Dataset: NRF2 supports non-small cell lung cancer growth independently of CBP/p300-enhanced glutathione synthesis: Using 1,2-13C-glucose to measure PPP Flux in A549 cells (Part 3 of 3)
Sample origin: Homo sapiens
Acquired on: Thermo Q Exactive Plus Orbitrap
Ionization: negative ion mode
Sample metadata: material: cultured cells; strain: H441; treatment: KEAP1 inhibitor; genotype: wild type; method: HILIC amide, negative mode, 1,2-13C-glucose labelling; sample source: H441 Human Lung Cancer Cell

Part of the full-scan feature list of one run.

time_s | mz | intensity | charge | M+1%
301 | 284.911 | 6.5e5 | - | -
301 | 363.010 | 6.3e5 | - | -
301 | 259.023 | 5.8e5 | - | -
301 | 286.918 | 4.7e5 | - | -
301 | 140.985 | 4.0e5 | - | -
301 | 403.998 | 3.8e5 | - | -
301 | 343.020 | 3.5e5 | - | -
301 | 362.016 | 3.2e5 | - | -
301 | 195.991 | 4.5e5 | - | -
301 | 95.980 | 3.7e5 | - | -
301 | 360.955 | 3.0e5 | - | -
301 | 61.017 | 4.7e6 | - | -
301 | 155.001 | 3.6e6 | - | -
301 | 385.002 | 6.1e5 | - | -
301 | 198.955 | 1.8e6 | - | -
301 | 154.965 | 1.1e6 | - | -
301 | 186.964 | 4.3e5 | - | -
301 | 152.985 | 4.1e5 | - | -
301 | 196.976 | 3.1e5 | - | -
302 | 304.553 | 7.9e5 | - | -
302 | 610.113 | 7.0e5 | 1 | 23
302 | 228.921 | 2.9e5 | - | -
302 | 261.073 | 4.0e6 | 1 | 12
302 | 130.086 | 1.9e6 | - | -
302 | 287.922 | 6.7e5 | - | -
303 | 448.109 | 6.9e5 | - | -
303 | 243.895 | 5.1e5 | - | -
303 | 125.899 | 4.3e5 | - | -
303 | 157.122 | 3.2e5 | - | -
303 | 71.013 | 2.7e6 | - | -
303 | 113.034 | 7.5e5 | - | -
304 | 229.046 | 5.0e6 | 1 | 11
304 | 195.050 | 2.6e6 | - | -
304 | 91.030 | 2.2e6 | - | -
304 | 132.029 | 2.0e6 | - | -
304 | 154.061 | 1.4e6 | - | -
304 | 166.043 | 1.1e6 | - | -
304 | 165.040 | 9.7e5 | - | -
304 | 351.109 | 4.2e5 | - | -
304 | 594.197 | 1.3e6 | - | -
304 | 72.992 | 1.3e6 | - | -
304 | 105.037 | 6.2e5 | - | -
304 | 243.077 | 6.0e5 | - | -
304 | 146.045 | 5.5e5 | - | -
304 | 323.078 | 4.6e5 | - | -
304 | 183.006 | 2.8e5 | - | -
304 | 122.984 | 5.0e6 | - | -
304 | 135.029 | 2.6e6 | 1 | 13
304 | 225.065 | 2.0e6 | - | -
304 | 411.131 | 2.0e6 | 1 | 14
304 | 196.054 | 1.1e6 | - | -
304 | 463.102 | 8.0e5 | - | -
304 | 169.039 | 5.9e5 | - | -
304 | 60.520 | 5.2e5 | - | -
304 | 322.054 | 4.8e5 | - | -
304 | 239.016 | 4.7e5 | - | -
304 | 136.021 | 3.0e5 | - | -
304 | 272.054 | 2.9e5 | - | -
304 | 321.050 | 2.9e5 | - | -
304 | 71.013 | 2.8e6 | 1 | 11
304 | 319.044 | 1.1e6 | - | -
304 | 791.279 | 9.0e5 | 1 | 29
304 | 324.083 | 8.0e5 | - | -
304 | 90.026 | 6.1e5 | - | -
304 | 528.595 | 5.6e5 | - | -
304 | 646.168 | 4.6e5 | - | -
304 | 507.149 | 3.5e5 | - | -
304 | 690.215 | 3.1e5 | - | -
305 | 229.031 | 8.1e5 | - | -
305 | 167.046 | 2.8e5 | - | -
305 | 125.899 | 4.6e5 | - | -
305 | 320.047 | 4.3e5 | - | -
305 | 323.057 | 3.7e5 | - | -
305 | 610.218 | 3.5e5 | - | -
305 | 182.058 | 2.9e5 | - | -
305 | 435.557 | 2.0e6 | 2 | 73
305 | 196.976 | 1.5e6 | - | -
305 | 527.090 | 1.2e6 | 2 | 79
305 | 289.115 | 7.1e5 | - | -
305 | 346.030 | 6.0e5 | 2 | 40
305 | 304.079 | 4.8e5 | - | -
305 | 218.035 | 4.2e5 | - | -
305 | 189.003 | 3.7e5 | - | -
305 | 122.984 | 3.9e6 | - | -
305 | 618.623 | 4.6e5 | 2 | 84
305 | 91.049 | 3.0e5 | - | -
306 | 426.023 | 2.9e6 | - | -
306 | 344.024 | 2.0e6 | - | -
306 | 91.030 | 1.7e6 | - | -
306 | 132.963 | 1.5e6 | - | -
306 | 344.525 | 1.5e6 | - | -
306 | 345.027 | 1.1e6 | 2 | 57
306 | 171.910 | 7.1e5 | - | -
306 | 241.957 | 6.0e5 | - | -
306 | 689.055 | 5.1e5 | 1 | 59
306 | 202.951 | 3.7e5 | - | -
306 | 506.992 | 3.8e6 | - | -
306 | 262.025 | 1.1e6 | - | -
307 | 114.055 | 2.8e6 | - | -
307 | 60.992 | 2.0e6 | - | -
307 | 427.026 | 1.7e6 | - | -
307 | 510.002 | 1.5e6 | 1 | 15
307 | 290.556 | 8.0e5 | 2 | 34
307 | 259.141 | 6.1e5 | - | -
307 | 287.922 | 5.8e5 | - | -
307 | 259.022 | 1.8e6 | 1 | 5
307 | 273.002 | 1.3e6 | - | -
307 | 428.029 | 1.2e6 | - | -
307 | 243.895 | 7.2e5 | - | -
307 | 155.915 | 4.5e5 | - | -
307 | 582.118 | 3.0e5 | - | -
307 | 114.935 | 7.9e5 | - | -
307 | 429.032 | 7.9e5 | - | -
307 | 275.009 | 6.4e5 | - | -
307 | 133.064 | 6.2e5 | - | -
307 | 430.036 | 5.6e5 | - | -
307 | 274.141 | 3.7e5 | - | -
307 | 257.947 | 3.1e5 | - | -
307 | 507.995 | 2.7e6 | - | -
307 | 60.992 | 1.9e6 | - | -
307 | 168.036 | 4.0e5 | - | -
308 | 508.999 | 1.5e6 | - | -
308 | 290.013 | 2.6e6 | 2 | 37
308 | 380.543 | 1.8e6 | 2 | 29
308 | 381.546 | 1.7e6 | 2 | 51
308 | 353.068 | 5.1e5 | - | -
308 | 300.001 | 5.1e5 | 2 | 29
308 | 472.076 | 4.9e5 | - | -
308 | 473.079 | 4.2e5 | 2 | 72
308 | 61.017 | 5.0e6 | - | -
308 | 583.041 | 4.1e6 | 1 | 61
308 | 289.010 | 2.3e6 | 2 | 20
308 | 585.047 | 1.8e6 | 1 | 32
308 | 115.030 | 1.7e6 | 1 | 15
308 | 113.023 | 1.3e6 | 1 | 15
308 | 177.031 | 1.2e6 | 1 | 12
308 | 323.029 | 1.0e6 | 1 | 24
308 | 175.024 | 9.6e5 | 1 | 15
308 | 291.017 | 8.6e5 | 2 | 60
308 | 64.560 | 6.8e5 | - | -
308 | 64.337 | 6.8e5 | - | -
308 | 406.005 | 5.3e5 | - | -
308 | 292.020 | 5.1e5 | - | -
308 | 351.061 | 3.9e5 | - | -
308 | 407.009 | 3.9e5 | - | -
308 | 158.924 | 3.9e5 | - | -
308 | 527.971 | 3.6e5 | - | -
308 | 200.993 | 3.4e5 | 2 | 34
308 | 349.054 | 6.3e5 | 1 | 13
308 | 135.970 | 2.8e5 | - | -
309 | 155.001 | 3.1e6 | - | -
309 | 301.004 | 5.3e5 | 2 | 57
309 | 125.899 | 3.2e5 | - | -
310 | 155.001 | 3.8e6 | - | -
310 | 210.540 | 3.0e5 | - | -
310 | 127.000 | 3.6e6 | 1 | 4
310 | 132.867 | 5.5e5 | - | -
310 | 112.984 | 5.0e5 | - | -
310 | 124.006 | 4.2e5 | - | -
310 | 134.894 | 3.5e5 | - | -
310 | 223.020 | 3.2e5 | - | -
311 | 91.030 | 1.6e6 | - | -
311 | 155.915 | 2.9e5 | - | -
311 | 133.062 | 5.5e5 | - | -
311 | 287.922 | 4.4e5 | - | -
311 | 305.045 | 8.0e5 | - | -
311 | 171.910 | 6.9e5 | - | -
311 | 243.895 | 4.0e5 | - | -
311 | 155.001 | 4.0e6 | 1 | 4
311 | 113.014 | 4.9e5 | - | -
311 | 205.035 | 4.7e5 | - | -
311 | 199.170 | 3.6e5 | - | -
312 | 288.950 | 2.9e5 | - | -
312 | 88.039 | 2.9e6 | - | -
312 | 134.046 | 1.8e6 | - | -
312 | 158.938 | 6.9e5 | - | -
312 | 138.970 | 2.9e5 | - | -
312 | 186.964 | 2.9e5 | - | -
312 | 194.946 | 5.9e5 | - | -
312 | 321.055 | 4.0e5 | - | -
313 | 425.081 | 2.3e6 | 1 | 17
313 | 486.975 | 1.0e6 | 1 | 19
313 | 133.008 | 5.0e5 | - | -
313 | 484.968 | 1.5e6 | - | -
313 | 67.905 | 1.3e6 | - | -
313 | 485.971 | 1.1e6 | - | -
313 | 133.009 | 3.6e5 | - | -
314 | 403.998 | 1.2e6 | - | -
314 | 406.005 | 5.5e5 | - | -
314 | 407.009 | 5.0e5 | - | -
314 | 68.017 | 4.9e5 | - | -
314 | 199.001 | 2.8e5 | - | -
314 | 482.962 | 4.2e6 | - | -
314 | 184.985 | 2.4e6 | 1 | 6
314 | 402.995 | 2.2e6 | - | -
314 | 396.602 | 1.7e6 | 2 | 35
314 | 307.069 | 1.1e6 | 2 | 36
314 | 232.979 | 1.0e6 | - | -
314 | 405.002 | 8.7e5 | - | -
314 | 197.993 | 8.6e5 | - | -
314 | 554.123 | 7.5e5 | 1 | 18
314 | 198.990 | 5.5e5 | - | -
314 | 133.063 | 5.0e5 | - | -
314 | 376.100 | 3.2e5 | - | -
314 | 276.021 | 2.9e5 | - | -
314 | 67.906 | 3.7e6 | - | -
314 | 277.024 | 2.7e6 | 1 | 8
314 | 195.050 | 2.6e6 | - | -
314 | 483.965 | 2.5e6 | - | -
314 | 316.060 | 2.3e6 | 2 | 29
314 | 154.946 | 2.2e6 | - | -
314 | 272.089 | 2.0e6 | 1 | 10
314 | 186.992 | 1.8e6 | - | -
314 | 156.981 | 1.6e6 | - | -
314 | 221.030 | 1.4e6 | - | -
314 | 154.974 | 1.4e6 | - | -
314 | 306.568 | 1.2e6 | 1 | 34
314 | 196.054 | 1.1e6 | - | -
314 | 633.127 | 1.0e6 | 1 | 29
314 | 338.049 | 9.7e5 | - | -
314 | 68.018 | 8.6e5 | - | -
314 | 68.129 | 5.6e5 | - | -
314 | 234.914 | 5.5e5 | - | -
314 | 119.034 | 5.2e5 | - | -
314 | 252.924 | 4.6e5 | - | -
314 | 76.267 | 4.3e5 | - | -
314 | 257.015 | 4.2e5 | - | -
314 | 68.128 | 3.9e5 | - | -
314 | 276.558 | 3.2e5 | - | -
314 | 95.980 | 3.1e5 | - | -
314 | 232.952 | 2.9e5 | - | -
314 | 304.061 | 1.5e6 | - | -
314 | 283.264 | 1.2e6 | 1 | 20
314 | 174.954 | 9.3e5 | - | -
314 | 128.034 | 6.4e5 | - | -
314 | 296.064 | 5.5e5 | - | -
314 | 178.983 | 5.2e5 | - | -
314 | 308.073 | 3.4e5 | - | -
314 | 171.065 | 3.3e5 | - | -
314 | 155.946 | 3.3e5 | - | -
314 | 324.042 | 2.8e5 | - | -
315 | 249.026 | 3.1e5 | - | -
315 | 255.233 | 1.5e6 | 1 | 20
315 | 173.957 | 1.4e6 | 1 | 16
315 | 334.026 | 7.5e5 | 2 | 42
315 | 667.065 | 5.0e5 | - | -
315 | 147.011 | 4.1e5 | - | -
315 | 275.017 | 3.2e5 | - | -
315 | 333.029 | 1.6e6 | 2 | 28
315 | 232.924 | 7.7e5 | - | -
315 | 179.037 | 6.3e5 | - | -
315 | 133.008 | 6.2e5 | - | -
315 | 132.964 | 6.2e5 | - | -
315 | 256.961 | 3.8e5 | - | -
315 | 197.997 | 2.8e5 | - | -
315 | 198.983 | 4.4e5 | - | -
316 | 133.008 | 5.5e5 | - | -
317 | 155.001 | 4.5e6 | - | -
317 | 88.039 | 2.8e6 | 1 | 5
317 | 111.008 | 2.6e6 | - | -
317 | 130.086 | 1.8e6 | - | -
318 | 60.992 | 1.5e6 | - | -
318 | 196.894 | 1.5e6 | - | -
319 | 91.030 | 1.6e6 | - | -
319 | 133.008 | 5.5e5 | - | -
319 | 191.010 | 2.8e5 | - | -
319 | 61.017 | 4.9e6 | - | -
319 | 341.999 | 3.4e5 | - | -
319 | 82.953 | 1.6e6 | - | -
319 | 142.019 | 1.0e6 | - | -
319 | 171.910 | 8.2e5 | - | -
319 | 194.946 | 7.0e5 | - | -
319 | 178.972 | 5.5e5 | - | -
319 | 231.978 | 4.8e5 | - | -
319 | 288.950 | 3.5e5 | - | -
319 | 343.002 | 1.2e6 | 1 | 9
319 | 113.014 | 7.5e5 | - | -
320 | 340.996 | 3.9e6 | - | -
320 | 134.046 | 1.9e6 | - | -
320 | 338.989 | 1.7e6 | 1 | 17
320 | 159.113 | 1.4e6 | 1 | 6
320 | 176.935 | 6.9e5 | - | -
320 | 252.999 | 4.2e5 | - | -
320 | 228.921 | 2.8e5 | - | -
320 | 88.039 | 2.5e6 | - | -
320 | 100.932 | 2.8e5 | - | -
320 | 254.913 | 2.8e5 | - | -
320 | 113.014 | 8.8e5 | - | -
321 | 114.055 | 2.3e6 | - | -
321 | 485.991 | 2.8e5 | - | -
321 | 186.964 | 2.8e5 | - | -
321 | 481.977 | 1.6e6 | 1 | 47
322 | 136.023 | 1.2e6 | - | -
322 | 133.008 | 6.2e5 | - | -
322 | 402.011 | 4.2e5 | - | -
322 | 243.895 | 3.2e5 | - | -
322 | 61.017 | 5.1e6 | - | -
322 | 111.008 | 3.5e6 | - | -
322 | 131.082 | 3.2e6 | - | -
322 | 484.987 | 2.8e5 | - | -
322 | 191.012 | 2.8e5 | - | -
322 | 155.001 | 4.4e6 | - | -
322 | 114.055 | 2.4e6 | - | -
322 | 113.014 | 8.9e5 | - | -
322 | 87.007 | 7.1e5 | - | -
322 | 236.988 | 4.8e5 | - | -
322 | 287.922 | 4.4e5 | - | -
322 | 255.107 | 9.0e5 | - | -
322 | 225.061 | 5.2e5 | - | -
322 | 271.081 | 4.1e5 | - | -
323 | 136.023 | 1.5e6 | - | -
323 | 117.009 | 9.0e5 | 1 | 15
323 | 131.082 | 3.7e6 | 1 | 6
323 | 156.077 | 3.6e5 | - | -
323 | 174.101 | 3.0e5 | - | -
323 | 132.963 | 8.8e5 | - | -
323 | 133.008 | 8.2e5 | - | -
323 | 85.028 | 3.1e5 | - | -
324 | 145.097 | 3.8e6 | - | -
324 | 111.008 | 3.1e6 | - | -
324 | 133.064 | 4.9e5 | - | -
324 | 61.987 | 2.2e6 | - | -
324 | 134.046 | 1.8e6 | - | -
324 | 89.023 | 4.2e6 | - | -
324 | 91.030 | 1.7e6 | 1 | 9
325 | 158.911 | 3.9e5 | - | -
325 | 133.008 | 6.7e5 | - | -
325 | 205.035 | 5.1e5 | - | -
325 | 74.023 | 3.7e5 | - | -
325 | 521.983 | 2.8e5 | - | -
325 | 306.077 | 8.2e5 | - | -
326 | 155.001 | 4.8e6 | - | -
326 | 91.030 | 1.6e6 | - | -
326 | 121.028 | 5.1e5 | - | -
326 | 132.965 | 4.5e5 | - | -
326 | 133.062 | 7.7e5 | - | -
327 | 88.039 | 2.5e6 | - | -
327 | 114.055 | 2.3e6 | - | -
327 | 119.034 | 4.0e5 | - | -
327 | 155.001 | 4.7e6 | - | -
327 | 141.019 | 4.1e5 | - | -
327 | 191.103 | 3.1e5 | - | -
327 | 143.070 | 5.1e5 | - | -
327 | 160.911 | 3.6e5 | - | -
327 | 133.019 | 6.3e5 | - | -
327 | 191.026 | 3.8e5 | - | -
327 | 133.021 | 2.8e5 | - | -
328 | 91.030 | 1.5e6 | - | -
328 | 133.008 | 5.8e5 | - | -
328 | 111.008 | 3.8e6 | - | -
328 | 113.014 | 1.1e6 | - | -
328 | 85.028 | 3.6e5 | - | -
328 | 78.958 | 2.8e6 | - | -
329 | 155.001 | 4.7e6 | - | -
329 | 114.055 | 2.2e6 | - | -
329 | 142.019 | 9.7e5 | - | -
329 | 111.008 | 4.0e6 | - | -
329 | 82.953 | 1.9e6 | - | -
329 | 133.008 | 6.3e5 | - | -
329 | 113.014 | 1.0e6 | - | -
330 | 175.015 | 3.8e5 | - | -
330 | 91.030 | 1.6e6 | - | -
330 | 119.034 | 5.2e5 | - | -
330 | 130.086 | 1.5e6 | - | -
330 | 61.987 | 2.8e6 | - | -
331 | 155.001 | 4.9e6 | - | -
331 | 89.023 | 3.8e6 | - | -
331 | 134.046 | 2.0e6 | - | -
331 | 133.008 | 7.5e5 | - | -
331 | 191.010 | 3.8e5 | - | -
331 | 91.030 | 1.5e6 | - | -
331 | 112.011 | 1.3e6 | - | -
331 | 61.987 | 2.6e6 | - | -
331 | 111.008 | 3.9e6 | - | -
331 | 116.927 | 3.5e6 | - | -
331 | 112.984 | 6.0e5 | - | -
332 | 155.001 | 4.8e6 | - | -
332 | 91.030 | 1.5e6 | - | -
333 | 113.014 | 9.5e5 | - | -
333 | 129.018 | 4.2e5 | - | -
333 | 96.975 | 3.7e5 | - | -
333 | 134.894 | 5.0e5 | - | -
333 | 133.063 | 6.2e5 | 1 | 10
333 | 191.105 | 3.1e5 | - | -
333 | 111.008 | 3.8e6 | - | -
334 | 116.927 | 4.1e6 | - | -
334 | 89.023 | 3.8e6 | - | -
334 | 61.987 | 3.0e6 | - | -
334 | 91.030 | 1.5e6 | - | -
334 | 119.016 | 1.3e6 | 1 | 4
334 | 155.001 | 4.8e6 | - | -
334 | 132.964 | 7.0e5 | 1 | 8
335 | 116.927 | 4.3e6 | - | -
335 | 114.935 | 5.2e5 | - | -
336 | 113.014 | 1.1e6 | - | -
336 | 140.985 | 3.8e5 | - | -
336 | 114.055 | 2.0e6 | - | -
336 | 133.008 | 6.6e5 | - | -
336 | 119.034 | 4.7e5 | - | -
336 | 133.061 | 3.8e5 | - | -
